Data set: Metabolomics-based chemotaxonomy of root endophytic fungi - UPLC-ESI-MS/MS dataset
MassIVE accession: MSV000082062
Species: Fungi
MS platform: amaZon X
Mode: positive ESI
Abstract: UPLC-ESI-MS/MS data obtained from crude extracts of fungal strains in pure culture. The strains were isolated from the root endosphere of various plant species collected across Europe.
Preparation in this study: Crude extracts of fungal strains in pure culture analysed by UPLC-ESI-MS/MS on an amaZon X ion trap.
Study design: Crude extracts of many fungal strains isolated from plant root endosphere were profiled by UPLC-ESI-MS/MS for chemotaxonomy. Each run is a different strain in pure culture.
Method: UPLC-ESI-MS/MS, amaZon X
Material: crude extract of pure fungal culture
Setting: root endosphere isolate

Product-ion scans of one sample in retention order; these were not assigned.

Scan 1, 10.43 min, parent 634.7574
> 50 %: 617.2962. 5–20 %: 291.0754 335.0215 491.2057 529.2239 618.2830. ≤ 5 %: 177.0067 492.0096 573.3424 616.8625.

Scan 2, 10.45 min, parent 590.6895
> 50 %: 573.2507. 20–50 %: 574.2439. 5–20 %: 291.0870 447.0934. ≤ 5 %: 254.9471 291.9707 335.0149 358.8839 448.1820 529.2436.

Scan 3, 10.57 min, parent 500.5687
> 50 %: 482.2449. 20–50 %: 168.9332 238.9937 351.0260 483.1785. 5–20 %: 183.0732 236.0189 438.0709 438.7036 480.2712.

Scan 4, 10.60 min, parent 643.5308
> 50 %: 442.9416 583.2386. 20–50 %: 584.2460. 5–20 %: 312.9244 443.9743 500.0578 585.2523 627.3044. ≤ 5 %: 382.9188 501.0150.

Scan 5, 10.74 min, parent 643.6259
> 50 %: 442.9511 583.1182 583.2961. 20–50 %: 358.9928 407.0385 459.1246 584.2115. 5–20 %: 243.0844 359.9728 641.2270.

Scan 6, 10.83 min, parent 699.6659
> 50 %: 681.3206. 20–50 %: 682.2061. 5–20 %: 418.9933 447.0821. ≤ 5 %: 419.9745.

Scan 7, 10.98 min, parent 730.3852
> 50 %: 467.9318 495.9661 712.2523 713.2430. 20–50 %: 375.9200 496.5237 496.9853 710.3795 728.2056 728.5779.

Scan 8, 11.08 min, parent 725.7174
> 50 %: 707.3604. 20–50 %: 708.2642. 5–20 %: 445.0023 447.0296. ≤ 5 %: 446.0442 448.0758 709.2642.

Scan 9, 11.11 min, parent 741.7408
> 50 %: 723.2437 724.2454. 5–20 %: 462.9318 467.1820 535.1330 599.3971 655.0680 661.1467 696.3513 712.2447.

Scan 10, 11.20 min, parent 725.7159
> 50 %: 707.3339. 20–50 %: 708.2915. 5–20 %: 445.0097 447.0316 709.2903. ≤ 5 %: 282.9870 284.9936 446.0471.

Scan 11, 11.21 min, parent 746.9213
> 50 %: 729.4216. 20–50 %: 730.4091. 5–20 %: 270.9754 309.0436 314.9293 547.1802. ≤ 5 %: 397.0920 548.2574 641.3835 685.3594.

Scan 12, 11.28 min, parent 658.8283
> 50 %: 641.3729. 20–50 %: 459.0812 642.3063. 5–20 %: 265.0225 270.9846 315.0449. ≤ 5 %: 221.0000 308.9496 553.2882 597.2799.

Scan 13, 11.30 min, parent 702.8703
> 50 %: 685.4291. 20–50 %: 686.3337. 5–20 %: 220.9073 314.9597 396.9885 459.0544 503.0549 504.1361 682.3969 684.9040.

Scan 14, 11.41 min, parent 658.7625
> 50 %: 641.3388. 20–50 %: 459.0777 596.3170 642.3728. 5–20 %: 270.9874 314.9612 400.9367 401.9691 428.9743 597.2699.

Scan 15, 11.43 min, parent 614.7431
> 50 %: 597.3179. 20–50 %: 415.0491. 5–20 %: 315.0645 598.3282. ≤ 5 %: 221.0284 270.9972 353.0016 553.1461 554.1630 596.1118.

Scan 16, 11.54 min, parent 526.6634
> 50 %: 509.2156. 20–50 %: 326.9870 510.2756. 5–20 %: 263.0629 315.0068. ≤ 5 %: 220.9876 238.7616 264.0144 284.2007 465.1526.

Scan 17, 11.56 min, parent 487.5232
> 50 %: 168.8658 317.2097 355.9594 425.2463 426.0657 426.4066 468.1156 469.0933 471.0611. 20–50 %: 425.0256.

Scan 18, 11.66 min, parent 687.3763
> 50 %: 263.0946 425.0239. 5–20 %: 264.0821 305.0688 329.0481 359.0191 371.0342 407.0035 426.0579 666.6514.

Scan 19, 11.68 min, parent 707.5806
> 50 %: 428.0431 480.1468 687.2302 690.4700. 20–50 %: 263.0598 407.1403 424.9228 498.2111 688.3752. 5–20 %: 688.1835.

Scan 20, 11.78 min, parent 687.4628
> 50 %: 263.0313 425.0086 667.6508. 20–50 %: 666.5724. 5–20 %: 264.0151 305.0456 359.0334 406.9681 426.0067 668.6501.

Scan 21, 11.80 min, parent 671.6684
> 50 %: 442.9555 611.2666. 5–20 %: 312.8857 384.9015 407.0204 443.9717 459.1273 612.1819 613.1921. ≤ 5 %: 382.9388.

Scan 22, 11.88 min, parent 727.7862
> 50 %: 709.3578. 20–50 %: 710.2885. 5–20 %: 447.0280 448.0112 711.2877. ≤ 5 %: 285.0529.

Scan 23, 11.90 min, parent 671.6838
> 50 %: 442.9525 611.2534. 20–50 %: 407.0041 612.2354. 5–20 %: 443.9604 459.0768 613.3154 651.5361 652.2556 655.4249.

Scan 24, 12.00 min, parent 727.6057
> 50 %: 709.3295. 20–50 %: 710.2773. 5–20 %: 313.1791 447.0423 448.0195 551.4637 678.4526 708.5505. ≤ 5 %: 284.9836 679.4217.

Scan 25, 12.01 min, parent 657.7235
> 50 %: 428.9939 597.3145. 20–50 %: 430.0137 598.3252. 5–20 %: 351.7405 447.0617 453.1157 497.1244 542.3686 569.2439.

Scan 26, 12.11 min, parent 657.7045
> 50 %: 428.9335. 20–50 %: 337.1472 458.9162 467.1762 597.2709 639.3975. 5–20 %: 263.0045 386.8654 599.2095 617.3913.

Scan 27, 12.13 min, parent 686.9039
> 50 %: 666.6927. 20–50 %: 667.6263. 5–20 %: 263.0611 282.2110 425.0493 459.1222 625.3754 648.5686 668.6520 669.4092.

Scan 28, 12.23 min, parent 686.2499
> 50 %: 666.6562. 20–50 %: 667.5986. 5–20 %: 425.0078 648.6422 668.6570 669.4146. ≤ 5 %: 282.1058 429.0232 459.1276 630.6540.

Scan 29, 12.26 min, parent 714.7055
> 50 %: 640.3821 653.2466 696.3293. 20–50 %: 485.0686 641.4572 654.4240 666.2452 694.3628 697.4592. 5–20 %: 537.7095.

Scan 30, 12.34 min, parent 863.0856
> 50 %: 845.5367. 20–50 %: 635.2699 846.5251. 5–20 %: 299.0943 308.9872 343.0386 547.2241 636.3191 758.4725 844.7802.

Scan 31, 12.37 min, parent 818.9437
> 50 %: 801.5460 802.4733. 5–20 %: 299.1010 308.9851 343.1284 353.0233 397.0407 591.2767 713.4448 757.5654.

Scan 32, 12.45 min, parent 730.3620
> 50 %: 709.3485 710.3326. 20–50 %: 713.4146. 5–20 %: 447.0276 503.1326 711.3414. ≤ 5 %: 284.9952 299.0736 343.0676 448.0483.

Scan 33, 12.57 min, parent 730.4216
> 50 %: 710.3230. 20–50 %: 711.3071. 5–20 %: 446.9742 448.0325 713.3948. ≤ 5 %: 503.1205 712.3437 714.3534.

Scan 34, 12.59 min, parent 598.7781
> 50 %: 581.2982. 20–50 %: 371.0580. 5–20 %: 299.1359 343.1486 582.2692. ≤ 5 %: 264.9911 372.0030 493.2122 537.2390 580.4004.

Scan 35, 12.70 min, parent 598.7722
> 50 %: 581.3188. 5–20 %: 371.0624 582.4163. ≤ 5 %: 221.0714 343.0901 372.0589 390.9600 579.3337 580.2327 580.6699.

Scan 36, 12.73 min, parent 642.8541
> 50 %: 625.3693. 20–50 %: 415.1088 626.3866. 5–20 %: 221.0036 299.0993 308.9512 371.1074 465.9671 576.2828 624.9622.

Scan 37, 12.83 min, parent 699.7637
> 50 %: 442.9617 639.2895. 20–50 %: 640.3193. 5–20 %: 312.9240 382.9583 443.9172. ≤ 5 %: 253.0148 579.2041 629.2537 641.3381.

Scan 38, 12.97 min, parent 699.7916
> 50 %: 442.9286 639.3276. 5–20 %: 312.9424 429.1096 444.0043 447.0933 640.3640 641.2521 681.3104 682.5723.

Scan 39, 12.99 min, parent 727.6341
> 50 %: 709.3636. 20–50 %: 710.2812. 5–20 %: 447.0186. ≤ 5 %: 285.0074 448.0095 711.3157.

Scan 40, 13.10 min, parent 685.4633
> 50 %: 666.6756. 20–50 %: 428.9528 625.3179 667.6503. 5–20 %: 626.3068 668.6823. ≤ 5 %: 430.0164 506.2989 648.5397 649.6199.

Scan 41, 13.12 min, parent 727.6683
> 50 %: 709.3307. 20–50 %: 710.2996. 5–20 %: 447.0162. ≤ 5 %: 285.0228 448.0289 498.9933 667.3520.

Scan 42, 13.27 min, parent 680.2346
> 50 %: 284.9430. 20–50 %: 418.0843 481.2098 541.1083 580.2405 661.2356. 5–20 %: 516.2417 537.3510 540.8393 662.3613.

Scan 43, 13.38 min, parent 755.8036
> 50 %: 709.3384. 20–50 %: 447.0433 710.2910. 5–20 %: 285.0268 448.0268. ≤ 5 %: 711.2855.

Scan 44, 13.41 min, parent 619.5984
> 50 %: 337.1619 390.9904 475.1501 485.0316 491.1523 603.2502 617.4012. 20–50 %: 274.9602 461.2213 599.3416.

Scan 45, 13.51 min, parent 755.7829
> 50 %: 709.3396. 20–50 %: 447.0192 710.3069. 5–20 %: 448.0213 711.2773. ≤ 5 %: 284.9572 637.2404 735.4610 737.2452.

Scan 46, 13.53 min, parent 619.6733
> 50 %: 244.0016 262.9281 309.1476 436.9787 475.2729 559.3911 585.4905 600.2185 600.3947 603.2554.

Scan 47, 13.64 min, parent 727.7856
> 50 %: 709.3030. 20–50 %: 710.3042. 5–20 %: 447.0078 447.9758 470.9947 667.3945. ≤ 5 %: 472.0778 629.2787 668.3596 711.3290.

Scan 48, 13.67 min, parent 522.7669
> 50 %: 270.2133 298.2145. 20–50 %: 404.9495. 5–20 %: 271.1347 299.1512 311.1229 439.8677 475.0227 504.9340 505.1572.

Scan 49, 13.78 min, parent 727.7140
> 50 %: 709.3438. 20–50 %: 710.3619. 5–20 %: 446.9884 448.0298. ≤ 5 %: 284.9961 667.3590 668.3867 711.2338.

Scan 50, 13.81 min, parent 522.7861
> 50 %: 270.2314 298.2756 313.0220 391.9927 409.1805 442.1156 463.0530 482.0839 509.0846. 20–50 %: 282.9918.

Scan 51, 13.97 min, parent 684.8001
> 50 %: 666.6178. 20–50 %: 667.6237. 5–20 %: 270.8972 282.1440 335.0844 358.9907 428.9821 513.3259 648.5955. ≤ 5 %: 667.8145.

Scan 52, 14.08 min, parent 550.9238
> 50 %: 298.1996 405.0531. 20–50 %: 329.0530 339.0842 355.0491 449.0632 502.4903 524.0221 532.9908 547.1488.

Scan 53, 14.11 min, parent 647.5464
> 50 %: 513.1696. 20–50 %: 262.9421 418.9214. 5–20 %: 419.9248 475.1647 514.1680 515.2206 628.3512 629.3353 645.4699.

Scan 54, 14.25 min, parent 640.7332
> 50 %: 623.4557. 20–50 %: 624.3742. 5–20 %: 340.8014 341.1013 370.9744 385.1658 533.9283 566.0532 580.4573 612.4913.

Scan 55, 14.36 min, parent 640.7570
> 50 %: 623.3821. 20–50 %: 510.1487. 5–20 %: 315.1780 378.1184 454.2095 472.2721 575.3031 593.2914 622.6470 638.7736.

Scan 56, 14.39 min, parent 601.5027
> 50 %: 415.0397. 20–50 %: 317.2092 318.9593 435.1781 582.4167 584.2722. 5–20 %: 274.9593 417.1781 471.3640 583.1802.

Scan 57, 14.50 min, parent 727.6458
> 50 %: 709.3068. 20–50 %: 710.3549. 5–20 %: 447.0403. ≤ 5 %: 446.7858 447.9379 643.3551 692.3348 711.2574 711.4668.

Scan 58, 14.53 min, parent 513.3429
> 50 %: 327.0826 328.1474 443.1421 495.1504. 20–50 %: 259.9601 326.8360 444.0751 468.1459 479.2471 496.1178.

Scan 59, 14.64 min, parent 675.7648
> 50 %: 388.9860 418.9745 541.2236 657.3090. 20–50 %: 389.8883 606.5153 607.4835 645.3765 658.4219. 5–20 %: 542.2134.

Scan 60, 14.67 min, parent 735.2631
> 50 %: 501.2014 519.2153 653.3681. 20–50 %: 385.1198 502.2077 520.2301 654.2850. 5–20 %: 517.2894 533.1271 652.6324.

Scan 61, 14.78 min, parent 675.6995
> 50 %: 283.1714 501.2036 541.2485 542.2441 645.3674 656.5215 657.3926 658.4185. 20–50 %: 503.3273 673.6907.

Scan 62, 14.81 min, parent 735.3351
> 50 %: 503.3358 654.4811. 20–50 %: 435.1949 516.0853 519.1353 520.2335 567.7412 653.3356 654.0491 711.0535.

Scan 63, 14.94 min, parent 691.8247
> 50 %: 304.9599 405.1153 491.0842 517.2217 551.7407 608.3030 614.3972 630.4555 665.5568 689.5851.

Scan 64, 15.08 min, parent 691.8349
> 50 %: 236.0731 412.0239 430.1681 480.1156 517.2405 519.2363 531.3342 609.3657. 20–50 %: 348.0859 358.6781.

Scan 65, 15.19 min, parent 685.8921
> 50 %: 242.8343 429.0743 487.1471 489.2095 515.2881 619.3394 648.6470 683.3436. 20–50 %: 615.5219 666.3701.

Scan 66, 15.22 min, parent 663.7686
> 50 %: 495.1330 551.2128 607.2794. 20–50 %: 552.1591 608.3416. 5–20 %: 336.1068 467.0990 489.1122 496.1127 606.3994.

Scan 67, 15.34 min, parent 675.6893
> 50 %: 531.1182 535.0537 541.1929 606.2721 673.6548. 20–50 %: 415.1154 477.2446 503.1721 555.1492 638.4897.

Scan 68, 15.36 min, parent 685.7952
> 50 %: 405.0532 557.1155 598.3035 630.6785 667.6616. 20–50 %: 262.0843 282.2094 495.2723 611.2719 623.7715.

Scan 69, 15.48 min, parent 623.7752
> 50 %: 338.2719 340.9592 491.0558 532.9286 602.8679 604.1132 604.2998 621.3637. 20–50 %: 356.8028 367.0353.

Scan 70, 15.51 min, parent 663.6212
> 50 %: 551.2454 607.3069. 20–50 %: 495.0699 496.0714 552.2021 608.2940. 5–20 %: 385.2092 489.1278 521.2912 579.3428.

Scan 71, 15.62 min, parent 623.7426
> 50 %: 375.0865 560.1472 564.3657 592.3345 604.3094 605.3250 621.4818. 20–50 %: 297.0842 368.1161 403.1984.

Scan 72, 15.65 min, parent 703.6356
> 50 %: 388.9493 569.3129. 20–50 %: 418.9228 701.5422. 5–20 %: 389.9581 419.9623 489.2477 567.2444 570.2292 685.3867.

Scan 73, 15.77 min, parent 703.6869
> 50 %: 406.1468 503.0185 503.2179 515.2094 574.2723 636.2131 684.4286 701.4699. 20–50 %: 615.2722 641.2092.

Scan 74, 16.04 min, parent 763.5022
> 50 %: 681.3683 682.4370. 5–20 %: 561.2198 683.3371. ≤ 5 %: 480.1668 560.9598 562.0881 677.7094 720.4369 729.9280.

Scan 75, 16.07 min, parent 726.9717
> 50 %: 681.4077. 20–50 %: 682.3778. 5–20 %: 561.2391 709.3268 710.2690. ≤ 5 %: 413.0177 543.2145 547.2831 560.9459 663.3588.

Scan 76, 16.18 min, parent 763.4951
> 50 %: 482.1736 682.2279 683.3163. 20–50 %: 235.9776 480.0842 682.4197. 5–20 %: 414.8662 639.5845 693.4289 741.4594.

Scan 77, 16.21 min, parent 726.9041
> 50 %: 681.4144 709.3080. 20–50 %: 710.3627. 5–20 %: 285.0186 446.9853 448.1182 547.2294 641.1771 680.7552 682.2148.

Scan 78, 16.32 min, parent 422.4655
> 50 %: 336.1209. 20–50 %: 337.0776. 5–20 %: 134.0542 148.0252 161.9002 350.2021. ≤ 5 %: 252.0992 308.1154 364.0758 378.4157.

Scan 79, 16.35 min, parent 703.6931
> 50 %: 416.0846 418.9904 489.3143 529.1386 569.2632. 20–50 %: 383.1466 502.9829 655.4558 701.3646 701.5550.

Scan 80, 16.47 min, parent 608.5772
> 50 %: 226.9890 551.2517 606.3848. 20–50 %: 185.0829 278.9905 444.1243 466.1784 476.3633 536.2405 591.1807.

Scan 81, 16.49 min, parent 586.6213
> 50 %: 474.1688 530.2555. 20–50 %: 475.1739 531.2633.

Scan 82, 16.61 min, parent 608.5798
> 50 %: 434.1616 495.1238. 20–50 %: 248.9724 292.9627 423.8347 427.4279 480.2732 551.2720 592.3102 606.3971.

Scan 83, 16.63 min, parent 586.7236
> 50 %: 474.1515 530.2363. 20–50 %: 371.0660 475.1265 531.2849. 5–20 %: 388.9598 460.1783 567.2898. ≤ 5 %: 336.0842 337.2411.

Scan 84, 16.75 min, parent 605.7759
> 50 %: 603.4014. 20–50 %: 250.8031 265.1152 292.9594 353.0531 405.0843 432.9930 434.1470 436.8653 579.2736.

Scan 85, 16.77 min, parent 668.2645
> 50 %: 271.9280 549.3343 621.2601 649.3779. 20–50 %: 226.8654 557.1155 568.2407 595.1469 650.2723 666.5557.

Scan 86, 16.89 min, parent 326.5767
> 50 %: 186.1850. 5–20 %: 186.8966 225.9277. ≤ 5 %: 187.0877.

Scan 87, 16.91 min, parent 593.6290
> 50 %: 574.3054 575.3117. 20–50 %: 320.8969 341.1122 397.1468 407.1482 419.0533 449.4953 477.0091 510.4279.

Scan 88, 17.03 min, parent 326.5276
> 50 %: 186.1748. 5–20 %: 187.0592.

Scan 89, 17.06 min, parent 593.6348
> 50 %: 385.0222 402.8664 444.7716 482.4305 512.4910 526.5090 553.2758 574.2208. 20–50 %: 195.0218 529.2714.

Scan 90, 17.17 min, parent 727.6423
> 50 %: 709.3389. 20–50 %: 710.2366. 5–20 %: 446.8998 682.2200 708.6359 710.4432 711.3014. ≤ 5 %: 460.1155 627.6152 681.3346.

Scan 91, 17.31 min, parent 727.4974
> 50 %: 709.3509. 20–50 %: 710.2964. 5–20 %: 447.0559. ≤ 5 %: 318.0219 447.9896 503.4909 582.3342 629.6157 681.6154 708.5570.

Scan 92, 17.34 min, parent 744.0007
> 50 %: 463.1062. 20–50 %: 464.0562 599.4892 600.4320. 5–20 %: 602.2682 603.3177 712.4608 721.9592 725.4585 741.3983.

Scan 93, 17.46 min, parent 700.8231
> 50 %: 682.6199. 20–50 %: 683.6113. 5–20 %: 664.5784 665.5273. ≤ 5 %: 282.1313 284.1468 429.1494 646.5687 647.5784 681.2889.

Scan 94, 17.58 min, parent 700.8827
> 50 %: 682.6304. 20–50 %: 683.6729. 5–20 %: 282.1385 664.5933 665.5392. ≤ 5 %: 283.0907 297.0572 341.2798 385.2124 681.4367.

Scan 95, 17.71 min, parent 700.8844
> 50 %: 682.5947. 20–50 %: 683.5456. 5–20 %: 282.1127 429.0627 646.5762 664.4944 665.7396 683.6801. ≤ 5 %: 310.9565 647.6266.

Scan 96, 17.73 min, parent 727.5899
> 50 %: 709.2668. 20–50 %: 710.2972. 5–20 %: 446.9474. ≤ 5 %: 302.8340 421.1469 447.8944 620.8671 671.8653 680.1470.

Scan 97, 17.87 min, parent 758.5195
> 50 %: 496.0149 496.5135 637.8343 739.2049 740.3138. 20–50 %: 376.8147 494.0266 595.2407 614.1786. 5–20 %: 590.9910.

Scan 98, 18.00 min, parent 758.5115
> 50 %: 495.9190 740.2450 756.1703. 20–50 %: 496.4046 697.7334 709.8452 739.8820 742.2100. 5–20 %: 395.8665 753.2095.

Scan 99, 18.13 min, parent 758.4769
> 50 %: 495.9336 614.2097 712.7421 740.2015. 20–50 %: 496.5853 496.9322 697.9464 716.3036 725.8669 738.1104.
